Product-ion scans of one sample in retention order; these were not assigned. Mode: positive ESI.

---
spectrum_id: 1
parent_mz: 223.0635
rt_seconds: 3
peaks:
  67.9213: 143
  119.0488: 72
  121.0643: 83
  128.0283: 61
  147.9818: 217
  149.0233: 999
  149.9609: 118
  158.1303: 67
  165.0548: 207
  177.0549: 435
  178.1223: 102
  194.1627: 76
  212.9532: 63
  223.0637: 704

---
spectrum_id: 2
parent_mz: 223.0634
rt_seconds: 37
peaks:
  64.0620: 53
  93.0703: 66
  121.0643: 90
  131.1191: 55
  147.9817: 112
  149.0234: 999
  165.0544: 236
  176.1516: 63
  177.0548: 390
  194.1609: 87
  207.0323: 66
  223.0640: 498

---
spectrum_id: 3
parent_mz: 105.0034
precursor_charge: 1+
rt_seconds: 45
peaks:
  61.4760: 38
  67.7789: 86
  68.9827: 113
  78.2016: 32
  82.3044: 34
  86.9932: 347
  101.6890: 39
  105.0035: 999

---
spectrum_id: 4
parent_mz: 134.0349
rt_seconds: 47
peaks:
  58.9984: 13
  68.9827: 214
  69.9834: 47
  70.9802: 22
  73.0139: 10
  77.0088: 17
  84.9601: 62
  86.9931: 468
  87.9938: 108
  88.9906: 54
  91.0244: 50
  92.0249: 11
  101.0086: 41
  102.0093: 10
  105.0035: 999
  106.0042: 229
  107.0011: 128
  109.0349: 27
  119.0191: 439
  120.0199: 115
  121.0164: 43
  123.0139: 234
  124.0147: 59
  125.0113: 31
  128.0193: 16

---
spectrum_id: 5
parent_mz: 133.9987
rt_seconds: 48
peaks:
  58.9983: 17
  68.9826: 297
  69.9833: 61
  70.9801: 31
  73.0139: 14
  84.9601: 58
  86.9930: 576
  87.9937: 131
  88.9906: 52
  91.0243: 59
  92.0250: 15
  101.0084: 46
  105.0034: 999
  106.0042: 232
  107.0010: 100
  109.0347: 17
  119.0190: 463
  120.0198: 112
  121.0164: 42
  123.0139: 192
  124.0146: 38
  125.0112: 23
  128.0194: 12
  133.9988: 18

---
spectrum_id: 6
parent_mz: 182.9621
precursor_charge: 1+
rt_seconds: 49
peaks:
  84.0811: 40
  84.9600: 21
  86.9932: 13
  105.0033: 47
  105.0337: 40
  108.9634: 22
  116.9884: 36
  123.0138: 13
  134.9988: 489
  135.9996: 74
  144.9830: 48
  153.0094: 466
  154.0099: 63
  154.9671: 47
  159.0501: 13
  162.9936: 999
  163.9943: 164
  172.9778: 209
  173.9791: 34
  177.0095: 19
  181.0042: 22
  182.9630: 40

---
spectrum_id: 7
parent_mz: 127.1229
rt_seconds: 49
peaks:
  58.0659: 21
  58.9985: 21
  68.9826: 335
  82.0141: 298
  84.0810: 198
  84.9599: 30
  86.9930: 611
  100.0246: 999
  105.0035: 924
  110.0087: 142
  117.0398: 272
  118.0348: 433
  123.0137: 168

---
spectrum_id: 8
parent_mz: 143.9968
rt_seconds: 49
peaks:
  68.9825: 36
  69.9833: 57
  70.0654: 23
  70.9802: 87
  83.0146: 43
  84.0117: 78
  84.0812: 135
  84.9600: 750
  86.9930: 79
  87.9937: 122
  88.9906: 186
  100.0245: 74
  101.0253: 263
  102.0221: 508
  102.9704: 132
  105.0035: 180
  106.0041: 246
  107.0010: 425
  111.0096: 53
  112.0063: 87
  117.0397: 257
  118.0351: 37
  119.0191: 45
  119.0359: 159
  120.0200: 70
  120.0324: 279
  120.9810: 41
  121.0164: 106
  123.0136: 41
  124.0147: 57
  125.0113: 114
  128.0193: 68
  129.0203: 529
  130.0166: 999
  135.0501: 215
  139.0266: 46

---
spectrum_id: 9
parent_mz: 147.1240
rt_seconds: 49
peaks:
  58.9983: 11
  68.9826: 237
  69.9832: 14
  70.0656: 25
  84.0811: 24
  84.9600: 50
  86.9930: 525
  87.9936: 36
  91.0242: 32
  101.0084: 40
  101.0711: 58
  105.0034: 999
  106.0041: 75
  109.0347: 18
  114.9876: 24
  119.0190: 419
  120.0197: 35
  123.0138: 224
  124.0145: 16
  128.0195: 27
  129.0209: 12
  130.0864: 11
  130.0974: 24
  132.9981: 265
  133.9988: 20
  137.0293: 150
  138.0306: 11

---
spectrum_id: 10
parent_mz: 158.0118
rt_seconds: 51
peaks:
  68.9826: 23
  70.0656: 22
  84.0811: 22
  84.9600: 178
  86.9930: 172
  87.9936: 51
  88.9906: 42
  100.0246: 17
  101.0253: 38
  102.0221: 105
  102.9705: 45
  105.0034: 999
  106.0042: 277
  107.0010: 191
  112.0064: 18
  117.0397: 112
  119.0191: 41
  119.0358: 26
  120.0323: 55
  120.9807: 25
  123.0138: 389
  124.0147: 110
  125.0112: 77
  128.0191: 39
  129.0202: 101
  130.0166: 279
  131.0189: 17
  131.0552: 17
  135.0501: 107
  137.0292: 18
  145.0345: 304
  147.0137: 77
  147.0306: 30
  148.0148: 29
  148.0272: 86
  149.0658: 28

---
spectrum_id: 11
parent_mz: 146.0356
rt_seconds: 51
peaks:
  58.9984: 12
  65.9421: 27
  65.9461: 19
  68.9826: 224
  70.0656: 25
  82.0142: 14
  84.0812: 89
  84.9601: 68
  86.9930: 518
  91.0242: 41
  99.0293: 12
  100.0244: 41
  101.0086: 46
  101.0711: 34
  102.9705: 11
  105.0035: 999
  106.0045: 13
  109.0345: 23
  110.0091: 19
  114.9879: 24
  117.0397: 122
  118.0336: 13
  118.0414: 41
  119.0190: 463
  123.0138: 237
  127.0241: 11
  128.0191: 184
  129.0210: 12
  130.0863: 36
  130.0973: 20
  132.9981: 275
  135.0501: 131
  136.0515: 33
  137.0294: 153
  137.0475: 23
  146.0380: 54

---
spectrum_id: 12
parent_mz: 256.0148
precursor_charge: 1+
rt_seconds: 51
peaks:
  84.0811: 16
  84.9601: 19
  105.0035: 16
  110.0714: 25
  129.1025: 10
  155.0922: 25
  166.0611: 23
  167.0926: 15
  190.9881: 20
  195.0874: 28
  200.9727: 67
  211.1192: 11
  218.9835: 999
  219.9847: 182
  222.0874: 12
  223.9887: 11
  227.1115: 11
  232.9253: 11
  232.9994: 25
  234.9612: 15
  239.1132: 68
  241.9989: 114
  243.0005: 32
  250.9341: 20

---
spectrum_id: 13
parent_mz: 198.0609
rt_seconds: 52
peaks:
  56.9653: 16
  84.0811: 12
  84.9600: 999
  86.9930: 20
  102.9704: 264
  105.0034: 117
  120.9808: 137
  123.0138: 47
  132.9660: 19
  138.9913: 24
  147.0137: 99
  150.9762: 25
  160.9609: 32
  165.0242: 138
  175.0450: 147
  176.0463: 13
  178.9710: 39
  185.0663: 16
  188.9553: 73
  190.9885: 49
  193.0556: 62

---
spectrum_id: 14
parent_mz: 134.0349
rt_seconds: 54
peaks:
  58.9983: 13
  68.9826: 231
  69.9833: 49
  70.9802: 27
  77.0088: 17
  84.9600: 67
  86.9930: 506
  87.9936: 104
  88.9906: 52
  91.0243: 59
  101.0085: 45
  102.0094: 11
  102.9706: 11
  105.0034: 999
  106.0041: 218
  107.0010: 114
  109.0347: 30
  119.0189: 472
  120.0198: 112
  121.0164: 48
  123.0138: 234
  124.0146: 60
  125.0112: 28
  128.0190: 15

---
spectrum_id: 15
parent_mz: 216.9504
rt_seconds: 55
peaks:
  56.9654: 11
  67.0717: 24
  70.0655: 12
  84.0811: 130
  84.9600: 999
  102.9704: 226
  105.0033: 22
  120.9810: 80
  123.0140: 16
  129.1020: 36
  132.9657: 17
  135.9995: 23
  136.9961: 19
  138.9915: 12
  147.1129: 18
  154.0103: 28
  155.0074: 21
  163.9942: 45
  164.9920: 38
  173.9795: 10
  174.9757: 19
  175.1188: 12
  178.9713: 25
  183.9642: 17
  184.9612: 32
  188.9554: 94
  190.9886: 51
  191.9895: 265
  192.9861: 349
  193.9884: 30
  198.9396: 60
  201.9734: 80
  202.9700: 141
  206.9662: 253
  207.9684: 24
  216.9504: 697

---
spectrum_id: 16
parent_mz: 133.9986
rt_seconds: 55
peaks:
  58.9984: 16
  68.9826: 312
  69.9833: 57
  70.9802: 24
  73.0139: 13
  77.0087: 13
  84.9600: 61
  86.9930: 580
  87.9937: 107
  88.9906: 52
  91.0243: 50
  92.0253: 12
  101.0085: 40
  105.0034: 999
  106.0041: 197
  107.0010: 112
  109.0351: 21
  119.0190: 495
  120.0198: 105
  121.0162: 38
  123.0139: 233
  124.0147: 48
  125.0115: 26
  128.0195: 17
  133.9990: 17

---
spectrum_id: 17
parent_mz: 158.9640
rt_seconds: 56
peaks:
  84.0813: 28
  84.9601: 52
  86.9930: 32
  87.9940: 10
  88.9907: 23
  90.9770: 999
  100.0246: 15
  102.0218: 22
  102.9705: 15
  105.0034: 91
  106.0042: 61
  107.0010: 151
  117.0398: 185
  119.0191: 18
  120.0328: 12
  123.0138: 32
  124.0144: 22
  125.0113: 60
  127.0240: 22
  128.0192: 68
  129.1025: 10
  130.0168: 69
  131.0194: 27
  131.0553: 28
  135.0502: 160
  137.0295: 12
  145.0346: 459
  146.0295: 14
  146.0369: 13
  148.0272: 22
  149.0299: 17
  149.0659: 48

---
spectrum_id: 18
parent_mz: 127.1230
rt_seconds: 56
peaks:
  68.9827: 335
  82.0141: 199
  84.0812: 326
  84.9601: 52
  86.9930: 529
  100.0246: 999
  105.0035: 907
  110.0087: 131
  117.0397: 270
  118.0350: 424
  123.0140: 157

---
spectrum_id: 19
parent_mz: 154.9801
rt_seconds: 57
peaks:
  81.0703: 15
  82.0141: 14
  83.0609: 12
  86.9931: 45
  93.0448: 12
  95.0606: 20
  100.0246: 177
  105.0035: 140
  110.0090: 22
  110.0715: 999
  118.0352: 100
  123.0139: 51
  128.0193: 496
  132.9982: 13
  146.0300: 169
  151.0089: 13
  151.0356: 11

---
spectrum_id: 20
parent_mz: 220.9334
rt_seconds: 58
peaks:
  57.0704: 27
  84.0811: 28
  90.9770: 999
  91.9802: 15
  129.1020: 15
  165.0901: 13
  191.9892: 37
  192.9863: 42
  193.1594: 17
  201.9736: 28
  202.9706: 61
  218.9848: 18

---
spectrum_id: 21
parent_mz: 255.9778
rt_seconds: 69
peaks:
  74.0968: 15
  76.0397: 18
  84.0811: 16
  88.0218: 10
  110.0714: 11
  120.0032: 59
  122.0271: 16
  128.0706: 25
  130.0027: 24
  134.0269: 31
  140.0680: 999
  148.0133: 226
  159.1130: 11

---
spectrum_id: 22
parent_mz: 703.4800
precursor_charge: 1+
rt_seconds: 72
peaks:
  118.0863: 250
  235.1651: 999
  236.1684: 47
  352.2440: 173
  353.2475: 14

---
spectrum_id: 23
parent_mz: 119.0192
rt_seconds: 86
peaks:
  58.0657: 856
  59.0736: 999
  72.0812: 217
  91.0548: 134

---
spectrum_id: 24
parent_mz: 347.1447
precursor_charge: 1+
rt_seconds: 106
peaks:
  86.0966: 13
  97.0283: 19
  113.9831: 12
  136.0617: 422
  144.0650: 20
  181.9491: 11
  186.0990: 15
  227.1016: 15
  244.1410: 17
  252.9995: 19
  261.9459: 10
  267.0125: 11
  288.1306: 25
  303.1183: 128
  347.1445: 999

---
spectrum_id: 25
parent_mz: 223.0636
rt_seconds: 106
peaks:
  58.0657: 82
  67.0550: 192
  122.0270: 188
  149.0232: 999
  161.9617: 121
  165.0539: 111
  177.0546: 427
  178.1239: 78
  179.9707: 107
  207.9664: 76
  223.0637: 787

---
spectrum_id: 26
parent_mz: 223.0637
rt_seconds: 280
peaks:
  58.0658: 127
  72.0983: 69
  147.9817: 99
  149.0236: 999
  150.9050: 64
  165.0542: 184
  177.0544: 452
  178.1217: 93
  223.0634: 574

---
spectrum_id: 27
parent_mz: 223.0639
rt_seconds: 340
peaks:
  58.0657: 125
  119.0490: 94
  124.9689: 83
  149.0236: 999
  165.0549: 263
  177.0543: 474
  223.0641: 552

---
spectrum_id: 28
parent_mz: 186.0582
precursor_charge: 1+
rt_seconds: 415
peaks:
  69.0703: 88
  83.0857: 52
  88.0219: 91
  106.0661: 29
  107.0495: 27
  115.9646: 24
  116.9513: 44
  118.9672: 29
  119.9753: 39
  134.9619: 42
  172.9426: 40
  186.0579: 999

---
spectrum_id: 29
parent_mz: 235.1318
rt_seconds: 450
peaks:
  57.9390: 23
  70.0656: 33
  103.0541: 31
  113.9640: 38
  120.0809: 999
  121.0839: 77
  131.9740: 48
  175.1185: 117
  179.1064: 28
  190.0976: 42

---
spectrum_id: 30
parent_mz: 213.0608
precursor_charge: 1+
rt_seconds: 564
peaks:
  55.9349: 113
  59.0916: 34
  65.0326: 231
  65.0365: 175
  68.9826: 32
  69.0703: 35
  86.9930: 147
  88.0757: 32
  105.0034: 999
  106.0042: 71
  123.0138: 402
  165.9714: 54
  183.9816: 106
  213.0615: 89

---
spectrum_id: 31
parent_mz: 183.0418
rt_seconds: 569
peaks:
  55.9350: 84
  56.9655: 142
  71.9298: 74
  72.9375: 77
  81.0702: 57
  90.9481: 76
  105.0337: 999
  113.9637: 264
  123.9453: 88
  131.9741: 200
  149.9607: 94
  155.0387: 98
  159.9693: 171
  165.0231: 68

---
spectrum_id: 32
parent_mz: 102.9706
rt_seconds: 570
peaks:
  50.1772: 57
  50.8104: 52
  52.0100: 55
  55.3915: 63
  64.9712: 999
  66.2722: 70
  66.3781: 62
  97.6264: 114
  97.6329: 154

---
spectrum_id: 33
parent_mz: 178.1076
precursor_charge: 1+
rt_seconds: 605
peaks:
  55.9350: 83
  71.0496: 266
  88.0219: 999
  91.8736: 60
  98.0801: 59
  105.9345: 114
  116.9517: 64
  118.9674: 104
  119.9754: 118
  123.9455: 183
  134.9623: 83
  136.0418: 60
  149.0231: 338
  150.0272: 128
  160.0765: 60

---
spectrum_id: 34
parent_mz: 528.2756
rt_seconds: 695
peaks:
  70.0656: 38
  72.0812: 10
  84.0813: 10
  86.0969: 40
  110.0711: 12
  120.0807: 25
  127.0325: 72
  128.0403: 17
  129.0551: 10
  129.1019: 15
  141.0480: 44
  156.0590: 20
  163.1113: 14
  179.1432: 19
  185.0382: 32
  202.0644: 999
  203.0672: 41
  492.2521: 22
  510.2634: 228
  511.2648: 26
  528.2723: 133

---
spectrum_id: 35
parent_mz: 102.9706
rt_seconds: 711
peaks:
  58.1672: 54
  62.9248: 58
  64.8891: 999
  81.0973: 55
  92.4813: 58
  97.6282: 176

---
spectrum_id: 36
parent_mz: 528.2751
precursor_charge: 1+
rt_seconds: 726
peaks:
  64.9611: 193
  67.0549: 14
  70.0657: 47
  72.0812: 30
  85.0652: 17
  86.0968: 47
  106.9499: 13
  113.0603: 18
  120.0809: 23
  127.0324: 77
  128.0404: 22
  129.1029: 13
  141.0482: 38
  156.0593: 27
  179.1436: 31
  185.0379: 34
  200.0490: 17
  202.0365: 17
  202.0645: 999
  203.0678: 24
  242.7248: 13
  350.1917: 13
  474.2380: 18
  492.2545: 32
  510.2627: 248
  511.2609: 20
  528.2739: 114

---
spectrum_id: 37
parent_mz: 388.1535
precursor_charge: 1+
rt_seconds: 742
peaks:
  59.9495: 15
  70.0656: 18
  72.0812: 18
  85.9629: 14
  86.0968: 35
  109.0761: 24
  120.0807: 19
  121.9645: 16
  124.0871: 15
  126.1022: 17
  128.9468: 16
  129.0400: 14
  143.0274: 870
  144.0310: 32
  152.0270: 20
  155.0798: 15
  170.0925: 162
  198.0335: 29
  216.0438: 999
  217.0470: 71
  229.7850: 16
  298.1524: 15
  324.1906: 62
  355.9672: 17

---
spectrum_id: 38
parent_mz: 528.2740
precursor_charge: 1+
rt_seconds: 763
peaks:
  70.0655: 22
  71.0859: 13
  86.0969: 39
  91.0543: 12
  99.0806: 11
  127.0326: 96
  128.0405: 22
  131.0704: 11
  131.0856: 11
  141.0481: 38
  145.1010: 12
  156.0587: 17
  179.1431: 22
  185.0374: 34
  191.1067: 10
  200.0485: 13
  202.0645: 999
  203.0663: 27
  380.2025: 15
  410.1732: 12
  492.2506: 25
  510.2638: 268
  511.2662: 30
  528.2740: 160

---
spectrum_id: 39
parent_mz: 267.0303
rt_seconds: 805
peaks:
  67.0041: 46
  67.0075: 55
  82.9924: 23
  84.9600: 106
  102.9702: 26
  114.0805: 21
  133.1740: 21
  151.9785: 22
  192.9948: 34
  200.9834: 48
  211.0048: 52
  227.0359: 91
  229.0149: 745
  230.0166: 31
  247.0253: 999
  247.0511: 48
  248.0287: 50

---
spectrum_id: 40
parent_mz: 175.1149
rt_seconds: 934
peaks:
  79.0214: 42
  79.8729: 31
  81.0702: 137
  83.1036: 31
  84.9603: 235
  92.9490: 35
  93.0370: 999
  95.0162: 189
  96.0338: 31
  102.9704: 63
  107.0529: 46
  109.0318: 111
  114.9565: 192
  115.9641: 122
  116.9720: 135
  117.9797: 239
  119.0874: 32
  120.9802: 44
  132.0809: 37
  132.9669: 175
  133.1014: 35
  133.9748: 72
  148.9249: 31
  151.9414: 34
  161.0996: 165
  161.9694: 79
  175.1144: 678

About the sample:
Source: Pavona decussata
Acquired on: ThermoTM Q-ExactiveTM mass spectrometer
Preparation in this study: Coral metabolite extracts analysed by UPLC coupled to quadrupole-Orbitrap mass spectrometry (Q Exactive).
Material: coral
Data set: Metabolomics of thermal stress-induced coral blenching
